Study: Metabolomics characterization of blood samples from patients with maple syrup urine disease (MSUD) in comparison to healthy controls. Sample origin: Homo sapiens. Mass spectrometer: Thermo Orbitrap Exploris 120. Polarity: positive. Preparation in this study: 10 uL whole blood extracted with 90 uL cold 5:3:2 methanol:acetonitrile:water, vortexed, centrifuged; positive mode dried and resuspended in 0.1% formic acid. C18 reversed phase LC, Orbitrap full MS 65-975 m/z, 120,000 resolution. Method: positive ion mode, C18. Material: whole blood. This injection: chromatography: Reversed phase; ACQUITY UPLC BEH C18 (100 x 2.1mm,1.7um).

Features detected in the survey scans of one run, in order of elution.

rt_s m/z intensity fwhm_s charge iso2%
168 91.058 4.2e6 5 - -
168 141.958 2.3e6 18 - -
168 79.076 2.1e6 65 - -
168 396.843 1.9e6 2 3 -
168 73.065 1.4e6 40 - -
168 159.027 1.1e6 8 - -
169 199.992 2.7e6 2 - -
169 376.170 2.0e6 6 - -
169 465.735 1.5e6 3 - -
169 139.112 1.3e6 116 - -
169 83.038 4.5e6 3 - -
169 393.969 3.2e6 5 2 -
169 444.228 1.6e6 3 - -
169 468.236 1.3e6 2 - -
169 368.144 1.3e6 3 - -
169 332.181 1.1e6 4 - -
169 165.061 1.1e6 19 - -
169 79.055 9.1e5 21 - -
169 412.204 8.9e5 3 - -
169 426.214 8.9e5 4 - -
170 110.009 1.3e7 23 - -
170 524.957 3.6e6 5 3 -
170 113.964 1.9e6 73 - -
170 113.035 1.2e6 41 - -
170 72.081 1.2e6 23 - -
170 471.747 1.2e6 2 - -
170 690.816 9.2e5 2 - -
170 571.313 8.0e5 2 - -
170 209.164 1.6e6 14 - -
170 237.123 1.1e6 2 - -
170 194.117 1.0e6 9 - -
170 99.081 8.9e5 55 - -
170 102.092 8.7e6 3 - -
170 394.220 2.2e6 5 - -
170 355.169 1.3e6 8 - -
170 79.018 9.5e5 4 - -
170 548.936 9.4e5 5 3 -
170 159.969 8.7e5 37 - -
170 143.107 8.1e5 16 - -
171 443.978 1.1e6 4 - -
171 300.201 8.6e5 3 - -
171 314.207 8.4e5 4 - -
171 249.157 3.4e6 13 1 -
171 447.988 2.4e6 5 2 -
171 400.218 1.1e6 4 - -
171 158.096 9.7e5 7 - -
171 283.174 9.0e5 7 - -
172 132.102 1.0e7 4 - -
172 103.112 8.5e6 21 - -
172 180.102 7.6e6 3 1 -
172 480.776 2.8e6 3 2 -
172 448.239 2.2e6 6 - -
172 101.025 1.4e6 16 - -
172 154.005 9.0e5 4 - -
172 110.009 1.3e7 8 - -
172 114.073 9.4e6 3 1 -
172 73.532 8.4e6 9 - -
172 231.170 3.0e6 3 - -
172 596.981 3.0e6 4 3 -
172 390.186 2.3e6 3 - -
172 149.048 9.8e5 5 - -
173 246.169 7.0e6 7 1 -
173 473.265 3.9e6 3 2 -
173 73.047 3.3e6 61 - -
173 413.208 2.2e6 4 2 -
173 95.049 1.7e6 8 - -
173 154.049 1.1e6 4 - -
173 95.086 1.0e6 11 - -
173 350.687 9.0e5 3 - -
173 466.906 8.4e5 4 - -
173 141.958 2.1e6 90 - -
173 272.233 1.0e6 7 - -
174 115.095 7.4e6 2 - -
174 269.095 2.6e6 3 - -
174 114.073 8.7e6 2 - -
174 200.098 1.5e6 3 - -
174 499.999 9.5e5 7 - -
175 529.789 5.1e6 3 2 -
175 403.218 8.6e5 4 - -
175 107.001 8.0e5 8 - -
176 494.257 7.8e6 11 - -
176 395.808 2.2e6 7 - -
176 458.236 1.1e6 3 3 -
176 362.191 9.5e5 7 - -
176 153.040 8.1e5 24 - -
176 494.007 7.2e6 10 - -
176 88.076 6.4e6 22 - -
176 395.607 3.1e6 6 - -
176 74.061 3.0e6 208 - -
176 499.749 9.6e5 5 2 -
177 114.069 1.1e6 5 - -
177 199.996 1.1e6 5 - -
177 115.095 1.2e7 5 1 -
177 494.759 1.9e6 5 - -
177 202.053 1.0e6 9 - -
177 200.101 8.3e5 5 - -
178 494.508 4.3e6 10 - -
178 286.175 1.5e6 6 - -
178 100.025 7.9e6 11 - -
178 658.340 1.7e6 10 3 -
178 84.096 1.6e6 5 - -
178 114.115 1.1e6 3 - -
178 396.008 8.5e5 8 - -
178 73.532 9.2e6 6 - -
178 200.038 1.3e6 4 - -
178 665.997 1.1e6 3 - -
179 344.181 2.3e6 4 - -
179 261.144 1.6e6 5 - -
179 659.008 1.2e6 10 - -
179 640.365 1.1e6 8 1 -
179 159.149 1.1e6 15 - -
179 149.074 1.0e6 3 - -
179 96.081 1.1e6 20 - -
179 669.337 1.1e6 3 2 -
179 120.024 8.9e5 105 - -
180 136.073 4.2e6 15 - -
180 395.407 2.8e6 10 - -
180 124.041 1.2e6 5 - -
180 74.034 9.8e5 2 - -
180 223.092 8.4e5 14 - -
180 103.112 7.7e6 6 - -
180 116.143 8.5e5 20 - -
180 200.057 8.0e5 2 - -
181 81.521 1.9e6 109 - -
181 118.035 1.2e6 19 - -
181 326.207 1.2e6 8 - -
181 540.282 1.0e6 4 - -
181 200.098 7.9e5 6 - -
182 110.009 1.4e7 5 - -
182 130.017 3.9e6 20 - -
182 95.049 1.3e6 6 - -
182 461.983 1.2e6 4 2 -
182 344.227 1.1e6 4 - -
182 615.642 9.7e5 2 3 -
182 215.164 8.8e5 121 - -
182 102.092 8.7e6 4 - -
182 114.087 1.1e6 8 - -
182 462.234 1.0e6 3 - -
182 336.227 7.9e5 5 - -
183 525.913 1.6e6 3 3 -
183 94.065 1.2e6 8 - -
183 73.532 1.0e7 3 - -
183 100.025 8.5e6 3 - -
184 114.095 2.4e6 7 - -
185 83.086 4.9e6 15 - -
185 682.329 1.6e6 3 2 -
185 101.025 1.5e6 7 - -
185 149.048 1.2e6 15 - -
185 356.253 1.1e6 4 - -
185 114.074 9.3e6 5 - -
185 103.112 8.5e6 3 - -
185 338.243 7.9e5 5 - -
186 81.070 2.9e6 32 1 -
186 288.173 1.5e6 3 2 -
186 100.025 8.5e6 3 - -
186 358.196 1.9e6 4 1 -
187 82.014 7.3e6 4 - -
187 83.536 7.1e6 26 - -
187 83.086 4.7e6 3 - -
187 94.065 1.1e6 4 - -
187 115.095 6.9e6 3 - -
188 73.532 1.0e7 4 - -
188 114.074 9.8e6 7 - -
189 124.041 1.3e6 12 - -
189 382.223 1.2e6 3 3 -
189 88.076 6.1e6 5 - -
189 115.095 6.0e6 2 - -
190 83.086 4.6e6 5 - -
191 100.025 8.4e6 4 - -
191 139.030 1.0e6 2 - -
191 353.205 2.7e6 4 2 -
192 156.057 2.1e6 3 - -
192 251.665 1.9e6 3 2 -
192 563.608 1.8e6 4 3 -
192 190.089 1.8e6 5 - -
192 139.031 1.3e6 2 - -
192 73.532 1.1e7 4 - -
192 149.048 1.1e6 11 - -
193 388.253 1.4e6 4 - -
193 88.112 4.1e6 30 - -
193 354.238 1.5e6 9 1 -
193 265.154 9.4e5 3 - -
193 103.112 8.1e6 10 - -
193 549.278 1.0e6 3 2 -
194 102.092 1.1e7 2 - -
194 402.228 1.5e6 3 2 -
194 82.014 7.6e6 4 - -
194 320.123 5.0e6 3 1 -
194 133.105 1.2e6 82 - -
195 88.076 5.7e6 4 - -
195 252.175 1.1e6 4 - -
195 114.073 9.8e6 4 1 -
195 450.760 1.8e6 3 2 -
195 74.033 1.8e6 12 - -
196 123.040 1.1e7 31 - -
196 95.049 1.1e6 12 - -
196 83.536 7.5e6 8 - -
196 84.095 1.8e6 3 - -
196 486.254 8.6e5 5 - -
197 102.092 9.5e6 7 - -
